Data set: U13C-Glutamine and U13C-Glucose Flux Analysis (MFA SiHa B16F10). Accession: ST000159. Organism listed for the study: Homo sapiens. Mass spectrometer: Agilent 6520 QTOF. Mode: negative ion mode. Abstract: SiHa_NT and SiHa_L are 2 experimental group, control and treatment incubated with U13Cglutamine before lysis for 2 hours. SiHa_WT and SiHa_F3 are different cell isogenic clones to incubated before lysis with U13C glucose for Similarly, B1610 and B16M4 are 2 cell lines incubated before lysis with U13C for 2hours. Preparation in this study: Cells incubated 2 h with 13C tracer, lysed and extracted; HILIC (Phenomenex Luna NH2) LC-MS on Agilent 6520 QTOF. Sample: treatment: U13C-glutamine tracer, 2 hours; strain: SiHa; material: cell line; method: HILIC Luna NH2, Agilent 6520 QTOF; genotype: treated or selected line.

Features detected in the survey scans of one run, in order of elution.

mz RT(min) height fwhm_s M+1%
275.106 13.15 1.6e3 83 -
304.063 13.17 1.2e3 60 -
331.109 13.17 1.0e3 11 -
314.923 13.19 1.2e3 17 -
192.068 13.19 1.1e3 8 -
235.178 13.19 1.1e3 10 -
233.924 13.24 2.1e3 65 -
195.045 13.24 1.1e3 12 -
256.958 13.24 9.6e2 28 -
325.024 13.25 2.1e3 25 25
275.105 13.25 1.4e3 22 -
232.064 13.25 1.1e3 42 -
198.909 13.25 9.9e2 9 -
253.022 13.27 2.4e3 26 -
345.091 13.27 1.4e3 40 -
214.915 13.29 1.2e3 19 -
432.258 13.29 1.1e3 10 -
211.077 13.29 1.0e3 48 -
310.902 13.30 1.9e3 28 -
196.995 13.30 1.1e3 7 -
286.912 13.32 2.9e3 37 -
271.097 13.34 2.1e3 9 -
288.911 13.34 1.3e3 8 -
208.935 13.35 2.6e3 30 -
210.930 13.37 1.4e3 11 -
194.006 13.39 1.7e3 16 -
271.101 13.40 2.2e3 22 -
327.980 13.42 1.3e3 9 -
387.986 13.42 1.0e3 7 -
383.975 13.44 1.0e3 15 -
169.988 13.44 9.6e2 15 -
157.023 13.45 1.8e3 17 -
255.235 13.45 1.6e3 19 -
289.060 13.47 2.3e3 16 -
156.020 13.47 2.1e3 15 -
335.028 13.47 1.6e3 10 -
74.026 13.47 1.3e3 19 -
263.007 13.49 2.3e3 20 -
309.034 13.49 2.0e3 11 -
193.058 13.49 1.7e3 14 -
174.061 13.49 1.3e3 11 -
294.079 13.49 1.1e3 10 -
117.013 13.49 1.0e3 7 -
313.047 13.50 1.9e3 12 -
198.020 13.50 1.2e3 11 -
290.062 13.52 2.2e3 14 -
295.080 13.52 2.1e3 11 -
118.032 13.52 2.0e3 20 -
331.012 13.52 1.5e3 9 -
350.048 13.52 1.4e3 13 -
265.152 13.52 1.2e3 11 -
114.022 13.54 2.7e3 16 -
294.075 13.54 1.4e3 7 -
345.030 13.54 1.2e3 11 -
328.064 13.57 3.0e3 15 -
71.016 13.57 1.9e3 15 -
323.050 13.59 2.4e3 11 -
91.053 13.59 2.0e3 21 -
332.077 13.59 1.5e3 13 -
309.093 13.59 1.5e3 12 -
391.288 13.60 1.2e3 22 -
304.076 13.62 3.1e3 14 -
327.061 13.62 1.5e3 16 -
336.071 13.65 2.1e3 17 -
152.064 13.65 1.6e3 20 -
340.073 13.65 1.6e3 19 -
283.265 13.65 1.4e3 48 -
233.059 13.67 1.1e3 14 -
364.062 13.69 2.8e3 17 -
208.023 13.69 1.5e3 15 -
314.025 13.69 1.2e3 26 -
157.123 13.69 1.2e3 15 -
213.038 13.70 1.8e3 17 -
341.087 13.70 1.6e3 11 -
347.012 13.70 1.1e3 13 -
343.080 13.70 1.1e3 10 -
153.067 13.72 2.0e3 15 -
358.052 13.72 1.3e3 17 -
324.107 13.72 1.2e3 5 -
102.057 13.74 1.9e3 16 -
153.069 13.74 1.8e3 13 -
369.078 13.74 1.8e3 17 -
359.047 13.74 1.7e3 17 31
176.982 13.75 2.5e3 6 -
106.071 13.75 1.9e3 21 -
208.020 13.75 1.5e3 20 -
345.088 13.75 1.4e3 17 35
341.995 13.79 1.0e3 30 -
189.019 13.80 1.9e3 23 -
184.002 13.80 1.5e3 20 -
234.924 13.84 1.0e3 7 -
403.005 13.85 2.9e3 20 27
335.902 13.85 1.1e3 17 -
397.987 13.87 2.4e3 22 27
314.022 13.87 1.2e3 14 -
391.281 13.87 9.7e2 16 -
233.050 13.89 1.6e3 6 -
193.053 13.90 1.4e3 16 -
177.039 13.90 1.3e3 26 -
331.265 13.94 9.7e2 5 -
